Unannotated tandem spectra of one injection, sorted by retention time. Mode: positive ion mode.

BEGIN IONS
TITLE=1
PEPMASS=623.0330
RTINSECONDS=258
623.032 100
540.006 90
477.990 36
558.017 30
475.994 22
393.970 19
413.975 14
455.991 13
415.972 12
331.951 10
END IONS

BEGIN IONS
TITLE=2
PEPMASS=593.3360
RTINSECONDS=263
593.333 100
468.251 98
345.181 50
470.261 44
469.251 31
344.173 20
346.185 20
471.270 18
343.162 13
126.090 6
END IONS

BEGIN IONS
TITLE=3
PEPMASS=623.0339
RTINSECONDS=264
623.032 100
540.006 80
468.249 29
477.987 28
558.014 27
455.989 15
593.337 15
393.969 13
475.994 12
415.972 10
END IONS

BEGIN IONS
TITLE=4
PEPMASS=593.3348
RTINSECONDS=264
344.172 100
468.250 80
343.163 71
593.334 57
345.179 55
469.253 35
470.267 34
346.179 10
271.146 7
471.268 6
END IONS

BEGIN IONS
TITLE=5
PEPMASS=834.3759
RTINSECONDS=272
180.101 100
530.194 34
305.187 20
531.182 7
181.106 6
306.199 5
832.366 4
END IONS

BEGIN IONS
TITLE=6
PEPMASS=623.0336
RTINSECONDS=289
623.032 100
540.007 80
477.990 34
558.017 26
393.973 18
455.985 18
475.995 17
415.972 17
413.975 10
541.010 8
END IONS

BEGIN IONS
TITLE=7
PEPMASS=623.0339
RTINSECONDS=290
623.032 100
540.006 85
477.989 32
558.016 22
455.986 21
475.995 16
393.970 16
541.009 12
415.972 11
413.974 10
END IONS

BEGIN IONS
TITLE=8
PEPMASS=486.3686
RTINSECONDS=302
468.358 100
486.370 84
450.345 64
112.086 49
469.360 37
95.058 24
451.358 17
466.341 14
470.365 12
452.354 10
END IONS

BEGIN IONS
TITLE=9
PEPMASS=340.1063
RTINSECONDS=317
207.062 100
229.047 62
165.095 32
143.095 32
275.126 19
195.066 18
137.056 18
END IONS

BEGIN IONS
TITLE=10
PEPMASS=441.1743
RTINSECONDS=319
252.136 100
196.109 41
224.107 17
253.151 14
117.064 6
164.927 4
END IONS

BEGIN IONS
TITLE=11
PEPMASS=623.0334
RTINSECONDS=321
623.032 100
540.005 88
477.987 36
558.021 23
475.993 16
393.971 14
413.976 12
455.988 11
415.969 10
541.008 9
END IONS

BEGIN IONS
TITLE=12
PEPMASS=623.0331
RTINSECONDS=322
623.031 100
540.004 91
477.990 30
558.014 27
475.992 21
393.971 18
541.009 12
455.990 12
415.972 11
413.977 9
END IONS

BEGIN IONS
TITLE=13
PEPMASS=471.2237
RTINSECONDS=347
435.249 100
436.250 24
413.263 22
447.240 15
429.231 11
465.258 9
469.288 8
411.228 5
123.040 5
131.083 4
END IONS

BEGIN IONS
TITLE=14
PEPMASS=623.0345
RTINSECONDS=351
623.034 100
540.006 75
477.990 24
393.968 12
558.015 12
541.010 11
413.976 9
455.990 9
475.994 8
415.972 8
END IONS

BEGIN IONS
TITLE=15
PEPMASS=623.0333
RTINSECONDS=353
623.033 100
540.006 73
477.990 25
558.018 21
475.991 12
393.974 11
455.989 11
541.009 10
415.976 8
413.976 5
END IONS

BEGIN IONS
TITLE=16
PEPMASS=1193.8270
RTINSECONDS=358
413.265 100
803.544 96
804.545 47
414.269 27
805.553 13
415.272 3
806.552 2
END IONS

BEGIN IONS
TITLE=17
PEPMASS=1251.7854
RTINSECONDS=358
471.224 100
861.505 40
472.229 36
473.220 30
825.522 23
862.504 21
863.511 15
826.532 10
864.497 7
474.219 6
END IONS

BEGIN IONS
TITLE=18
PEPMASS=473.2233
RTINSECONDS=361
435.249 100
436.250 24
471.310 18
80.949 16
429.227 12
413.262 9
137.100 6
359.076 4
414.272 4
447.259 4
END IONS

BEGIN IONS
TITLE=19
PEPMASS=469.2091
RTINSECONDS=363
433.232 100
411.253 42
445.223 32
427.217 27
434.230 20
80.946 13
412.249 7
428.213 7
435.241 5
446.236 5
END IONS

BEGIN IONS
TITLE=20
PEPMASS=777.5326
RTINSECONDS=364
371.257 100
389.268 30
372.261 28
325.253 21
353.248 14
373.274 13
411.252 8
391.281 7
390.271 6
355.259 6
END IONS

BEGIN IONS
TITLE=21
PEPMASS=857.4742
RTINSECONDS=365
469.208 100
471.214 32
433.231 31
470.210 29
434.235 13
411.255 11
472.207 10
437.194 5
817.503 5
818.495 4
END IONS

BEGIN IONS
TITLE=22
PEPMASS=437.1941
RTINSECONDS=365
437.193 100
325.255 15
435.247 13
149.134 12
213.166 10
281.228 10
253.191 9
107.087 8
243.208 6
121.099 6
END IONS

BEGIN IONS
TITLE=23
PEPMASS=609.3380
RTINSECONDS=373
609.341 100
80.945 8
123.040 7
89.060 4
607.324 4
179.102 4
137.055 4
267.123 3
237.110 3
121.062 3
END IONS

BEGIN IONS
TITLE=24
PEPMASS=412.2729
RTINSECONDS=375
357.279 100
358.279 28
221.151 9
339.267 9
359.284 9
243.210 8
395.225 7
247.170 6
149.130 6
95.083 6
END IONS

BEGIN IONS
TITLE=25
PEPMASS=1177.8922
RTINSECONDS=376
785.592 100
357.278 78
375.287 43
786.594 41
358.281 27
787.596 15
376.293 13
767.587 11
768.581 8
339.266 6
END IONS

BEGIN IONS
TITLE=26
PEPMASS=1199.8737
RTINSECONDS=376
807.575 100
415.282 72
808.578 35
416.284 19
809.584 16
810.592 6
433.288 5
411.242 2
END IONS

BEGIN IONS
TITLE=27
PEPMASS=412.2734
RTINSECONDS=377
357.278 100
358.284 32
275.198 8
163.149 7
195.133 7
221.155 7
215.180 6
340.271 6
119.081 6
179.068 6
END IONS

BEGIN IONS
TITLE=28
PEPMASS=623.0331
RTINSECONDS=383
623.032 100
540.004 73
558.017 32
477.988 30
475.994 15
455.985 11
393.968 11
415.968 7
541.005 6
331.951 5
END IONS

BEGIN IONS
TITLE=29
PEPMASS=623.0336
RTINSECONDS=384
623.032 100
540.007 82
477.989 33
558.017 22
475.992 20
455.986 17
393.969 12
415.974 11
413.973 11
331.950 10
END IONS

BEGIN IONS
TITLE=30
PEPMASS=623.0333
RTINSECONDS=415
623.031 100
540.005 95
477.990 29
558.018 29
393.968 20
455.989 19
331.952 15
475.991 14
413.978 14
415.972 12
END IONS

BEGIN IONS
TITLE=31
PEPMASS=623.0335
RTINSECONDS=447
623.032 100
540.007 98
477.989 31
558.016 30
475.994 24
393.969 17
455.986 16
415.972 12
331.952 11
411.984 9
END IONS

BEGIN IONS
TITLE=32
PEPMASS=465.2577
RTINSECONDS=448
419.253 100
420.257 19
421.263 11
90.977 5
237.109 5
275.117 4
149.095 4
179.112 4
END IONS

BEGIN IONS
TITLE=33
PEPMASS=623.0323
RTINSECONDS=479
623.034 100
540.004 84
558.016 29
477.991 20
393.968 16
475.992 15
331.951 12
455.986 12
541.005 11
415.967 9
END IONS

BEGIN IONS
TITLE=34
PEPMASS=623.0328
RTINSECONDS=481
623.034 100
540.005 76
558.016 33
477.990 32
393.971 18
475.997 18
455.988 15
541.011 10
331.951 10
415.974 9
END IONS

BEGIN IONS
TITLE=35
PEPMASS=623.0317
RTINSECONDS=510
623.030 100
540.003 80
477.988 32
558.014 21
393.969 17
475.991 12
455.987 12
415.970 9
541.009 9
413.975 6
END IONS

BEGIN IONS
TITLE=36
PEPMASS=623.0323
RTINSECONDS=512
623.032 100
540.006 81
477.989 36
558.017 29
455.983 16
475.989 16
393.970 14
415.970 11
541.010 11
331.952 9
END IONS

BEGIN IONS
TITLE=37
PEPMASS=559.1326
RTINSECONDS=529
559.129 100
90.975 10
235.136 8
200.948 8
557.296 7
123.037 7
231.057 6
501.381 6
86.092 6
245.123 6
END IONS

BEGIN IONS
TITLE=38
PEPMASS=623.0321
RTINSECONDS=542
623.031 100
540.005 87
558.015 37
477.990 34
455.986 19
475.992 15
415.977 13
393.972 12
413.978 12
541.007 9
END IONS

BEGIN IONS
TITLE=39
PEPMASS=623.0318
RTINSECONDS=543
623.032 100
540.005 90
558.014 27
477.988 21
475.994 14
393.971 13
455.989 13
541.011 10
413.971 8
331.952 8
END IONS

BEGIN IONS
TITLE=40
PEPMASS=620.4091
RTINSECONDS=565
540.005 100
477.989 53
558.014 41
393.967 27
455.987 25
475.995 16
620.401 16
413.971 13
415.972 13
248.978 11
END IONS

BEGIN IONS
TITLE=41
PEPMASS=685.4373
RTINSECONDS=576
685.438 100
216.918 11
293.135 8
385.182 8
123.041 6
253.139 6
381.190 5
184.890 5
181.081 5
367.168 5
END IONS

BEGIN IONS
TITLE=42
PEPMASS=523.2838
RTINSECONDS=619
123.039 100
90.976 70
184.886 54
237.110 54
521.266 54
216.922 53
523.287 46
158.962 40
193.083 39
252.873 37
END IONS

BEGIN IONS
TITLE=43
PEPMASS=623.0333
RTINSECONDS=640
540.003 100
623.034 91
226.952 63
477.989 30
90.977 26
216.923 26
558.016 24
475.996 22
295.153 22
158.962 20
END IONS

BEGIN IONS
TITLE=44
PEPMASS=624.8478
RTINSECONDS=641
622.029 100
623.030 19
540.008 11
226.949 8
216.922 7
558.020 4
158.963 4
477.989 4
123.041 3
475.987 3
END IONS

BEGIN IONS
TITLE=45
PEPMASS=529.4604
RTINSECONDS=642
529.459 100
90.975 23
200.953 18
158.962 17
226.949 15
197.075 14
123.042 13
527.437 12
235.127 8
190.926 7
END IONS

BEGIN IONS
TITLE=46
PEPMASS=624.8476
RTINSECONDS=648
622.029 100
623.034 22
226.949 18
540.007 11
216.923 7
237.111 6
123.039 4
558.019 4
80.946 4
477.989 4
END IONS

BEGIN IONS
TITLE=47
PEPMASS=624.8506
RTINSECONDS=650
622.029 100
226.950 13
623.034 11
216.924 5
235.129 4
623.310 3
253.100 3
123.040 3
420.884 3
540.007 2
END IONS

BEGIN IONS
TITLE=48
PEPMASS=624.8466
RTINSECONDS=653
622.029 100
623.033 19
226.950 19
540.009 9
158.963 8
216.920 5
477.992 4
90.975 4
200.952 4
137.056 4
END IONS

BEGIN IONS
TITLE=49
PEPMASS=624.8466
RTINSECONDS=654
622.029 100
623.031 20
226.950 14
540.005 13
216.922 5
90.975 4
237.103 4
158.962 3
477.996 3
197.077 3
END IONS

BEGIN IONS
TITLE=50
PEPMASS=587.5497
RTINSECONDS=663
587.545 100
200.949 24
123.040 19
216.918 11
209.074 11
153.051 9
585.486 9
137.055 8
311.142 8
158.961 8
END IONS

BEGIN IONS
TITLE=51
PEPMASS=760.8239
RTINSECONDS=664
226.950 100
216.922 45
352.893 22
200.950 17
420.880 15
354.893 15
422.879 13
158.962 13
123.040 12
218.920 11
END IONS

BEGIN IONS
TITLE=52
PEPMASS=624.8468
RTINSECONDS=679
622.028 100
226.951 12
623.026 10
216.921 10
540.006 8
218.918 7
158.962 6
123.041 5
90.975 4
558.021 3
END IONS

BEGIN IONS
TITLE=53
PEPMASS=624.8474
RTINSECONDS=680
622.031 100
623.031 20
540.008 11
216.922 11
226.949 8
158.962 5
558.015 5
90.974 5
200.951 5
477.997 5
END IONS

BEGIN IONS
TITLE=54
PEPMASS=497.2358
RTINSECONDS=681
90.975 100
158.962 80
226.950 46
123.040 28
237.108 15
197.077 14
121.062 14
495.258 12
221.111 11
177.084 10
END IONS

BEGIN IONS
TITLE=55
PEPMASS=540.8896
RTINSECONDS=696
200.951 100
226.951 15
336.923 13
539.286 11
237.107 10
251.122 10
137.056 8
295.147 7
123.042 7
253.102 7
END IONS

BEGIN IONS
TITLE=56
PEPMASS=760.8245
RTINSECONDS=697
226.951 100
352.897 31
216.921 29
420.881 13
362.924 12
757.388 11
218.918 10
158.962 10
367.169 10
209.077 10
END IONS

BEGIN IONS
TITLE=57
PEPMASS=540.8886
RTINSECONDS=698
200.951 100
336.928 15
123.041 13
226.950 9
539.279 7
538.262 6
237.112 6
181.083 6
195.097 6
177.087 5
END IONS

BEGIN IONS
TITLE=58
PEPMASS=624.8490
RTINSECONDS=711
622.030 100
226.949 23
623.033 12
540.008 11
216.919 10
158.962 9
90.975 7
218.918 6
295.145 5
209.076 5
END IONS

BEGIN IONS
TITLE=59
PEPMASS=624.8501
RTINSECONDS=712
622.029 100
623.031 19
226.951 17
158.963 14
540.005 9
216.924 7
123.039 6
90.976 5
477.989 4
237.109 4
END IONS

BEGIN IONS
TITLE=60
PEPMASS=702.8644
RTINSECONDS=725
226.950 100
362.922 18
200.951 12
216.923 11
193.082 10
158.961 8
90.975 8
294.935 8
227.954 7
253.098 6
END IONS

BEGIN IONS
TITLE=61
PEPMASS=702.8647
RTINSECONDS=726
226.951 100
158.962 23
362.925 16
137.055 8
430.917 8
200.950 7
267.116 7
209.076 6
237.109 6
699.622 5
END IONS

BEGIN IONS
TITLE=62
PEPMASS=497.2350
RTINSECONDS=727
158.962 100
90.975 73
226.950 42
123.040 17
295.152 12
251.126 11
181.083 10
253.100 10
197.076 10
237.110 9
END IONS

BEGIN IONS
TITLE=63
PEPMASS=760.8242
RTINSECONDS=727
226.949 100
352.895 36
216.924 34
420.881 33
123.039 17
158.962 15
253.102 13
354.897 13
227.954 10
237.107 10
END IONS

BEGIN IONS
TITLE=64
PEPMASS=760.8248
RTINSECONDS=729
226.949 100
216.921 46
420.884 22
352.905 21
218.917 15
362.923 15
158.960 14
200.948 12
354.895 10
284.908 10
END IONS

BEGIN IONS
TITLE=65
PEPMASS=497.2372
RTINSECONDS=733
158.962 100
90.976 85
226.950 59
123.041 22
307.143 11
237.107 11
209.079 10
295.149 10
97.063 9
279.123 8
END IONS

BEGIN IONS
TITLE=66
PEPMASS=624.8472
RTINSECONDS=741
622.029 100
226.949 20
623.032 13
216.923 12
158.963 7
477.993 6
540.002 5
90.976 5
218.919 4
200.950 4
END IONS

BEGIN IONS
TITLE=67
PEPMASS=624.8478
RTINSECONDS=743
622.028 100
226.949 20
623.038 19
216.920 15
540.006 9
158.963 7
200.949 7
352.902 5
218.921 5
558.014 4
END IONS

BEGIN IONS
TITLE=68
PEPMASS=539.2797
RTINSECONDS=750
200.950 100
181.082 23
158.963 22
537.253 18
311.299 17
256.264 14
537.304 14
237.109 12
295.149 12
123.043 11
END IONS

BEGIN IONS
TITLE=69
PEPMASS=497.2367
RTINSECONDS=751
158.963 100
226.950 63
90.975 61
495.254 23
123.039 18
193.083 14
137.056 12
237.107 11
223.090 10
367.172 10
END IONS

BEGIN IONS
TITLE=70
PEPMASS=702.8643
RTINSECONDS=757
226.950 100
362.922 19
158.963 18
90.977 14
294.936 7
699.631 6
216.921 6
430.911 6
211.097 5
200.951 5
END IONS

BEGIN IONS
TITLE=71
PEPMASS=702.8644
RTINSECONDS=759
226.950 100
362.926 20
200.950 12
294.937 11
158.961 10
325.165 7
699.630 7
430.915 5
195.102 5
137.054 5
END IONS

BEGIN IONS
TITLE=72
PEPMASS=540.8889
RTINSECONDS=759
200.951 100
311.293 16
64.976 15
181.082 13
256.263 13
123.039 11
158.962 11
132.986 10
216.924 9
183.062 9
END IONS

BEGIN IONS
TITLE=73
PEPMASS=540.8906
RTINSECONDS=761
200.951 100
295.151 14
123.040 14
256.264 13
237.107 10
195.096 10
90.975 10
64.977 10
153.050 9
197.078 9
END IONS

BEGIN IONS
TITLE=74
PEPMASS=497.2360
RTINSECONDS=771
158.962 100
90.975 80
226.949 55
193.083 13
123.039 12
318.791 10
237.105 9
267.121 8
235.126 8
195.102 7
END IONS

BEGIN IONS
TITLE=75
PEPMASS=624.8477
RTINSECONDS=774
622.029 100
226.952 29
623.030 18
216.921 12
540.003 10
158.964 10
123.041 6
200.952 5
352.894 4
218.918 4
END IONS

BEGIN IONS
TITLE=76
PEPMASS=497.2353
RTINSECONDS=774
158.963 100
90.976 71
226.950 45
123.041 37
237.112 16
495.236 10
193.084 9
253.140 8
495.293 8
180.074 8
END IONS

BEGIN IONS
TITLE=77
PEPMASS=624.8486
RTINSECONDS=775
622.029 100
226.950 24
540.008 16
623.032 16
216.919 11
158.962 7
475.999 4
477.989 4
218.921 4
197.079 3
END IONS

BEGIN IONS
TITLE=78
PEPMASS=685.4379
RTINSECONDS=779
685.437 100
216.922 16
226.950 13
218.918 6
683.629 5
200.949 5
123.041 3
237.111 3
253.102 3
137.055 3
END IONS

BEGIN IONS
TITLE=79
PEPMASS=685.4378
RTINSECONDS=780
685.437 100
226.952 13
216.920 9
683.631 6
123.042 4
218.919 4
158.962 4
200.949 2
279.119 2
423.196 2
END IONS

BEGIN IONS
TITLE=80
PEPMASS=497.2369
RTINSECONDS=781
158.963 100
90.975 90
226.949 73
123.039 23
237.111 22
80.947 9
251.122 9
181.081 9
124.051 8
83.059 7
END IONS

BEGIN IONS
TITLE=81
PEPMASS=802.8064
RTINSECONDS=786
226.950 100
200.951 21
430.918 18
90.976 16
216.926 16
362.924 12
394.886 11
158.965 10
378.918 7
404.909 7
END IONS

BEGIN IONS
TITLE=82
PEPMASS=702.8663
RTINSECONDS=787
226.950 100
362.924 26
158.963 13
430.911 12
294.936 7
227.953 6
90.975 5
123.040 3
363.926 3
200.950 2
END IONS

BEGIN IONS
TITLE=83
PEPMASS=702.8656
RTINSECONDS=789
226.951 100
362.924 14
158.962 13
90.975 8
430.913 6
294.939 5
227.954 5
END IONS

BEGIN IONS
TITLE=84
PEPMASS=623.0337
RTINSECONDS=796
623.033 100
540.007 81
280.895 79
200.951 29
477.988 22
558.019 21
282.889 18
541.009 16
415.973 14
226.950 12
END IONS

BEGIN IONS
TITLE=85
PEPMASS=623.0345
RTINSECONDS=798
623.032 100
540.007 81
558.016 24
280.892 22
477.988 22
393.972 13
475.991 12
541.016 10
200.950 9
455.984 8
END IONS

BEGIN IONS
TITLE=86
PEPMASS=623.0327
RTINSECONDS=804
623.031 100
540.007 74
477.991 25
558.016 24
475.989 16
455.986 14
393.969 14
413.976 13
541.012 11
289.945 8
END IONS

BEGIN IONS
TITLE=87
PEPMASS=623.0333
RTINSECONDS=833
623.030 100
540.005 73
477.989 28
558.016 27
393.970 14
415.970 13
475.993 12
455.988 11
413.977 10
541.010 7
END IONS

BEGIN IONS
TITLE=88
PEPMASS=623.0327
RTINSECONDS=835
623.030 100
540.007 100
477.988 32
558.018 31
455.986 22
393.969 16
475.992 14
541.010 13
413.974 13
415.974 11
END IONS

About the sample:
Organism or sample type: Homo sapiens
Acquired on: maXis
Preparation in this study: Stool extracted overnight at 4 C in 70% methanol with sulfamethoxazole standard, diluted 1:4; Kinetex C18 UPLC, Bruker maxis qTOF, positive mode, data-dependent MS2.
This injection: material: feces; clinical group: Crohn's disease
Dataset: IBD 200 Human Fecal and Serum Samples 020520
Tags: human, fecal, IBD
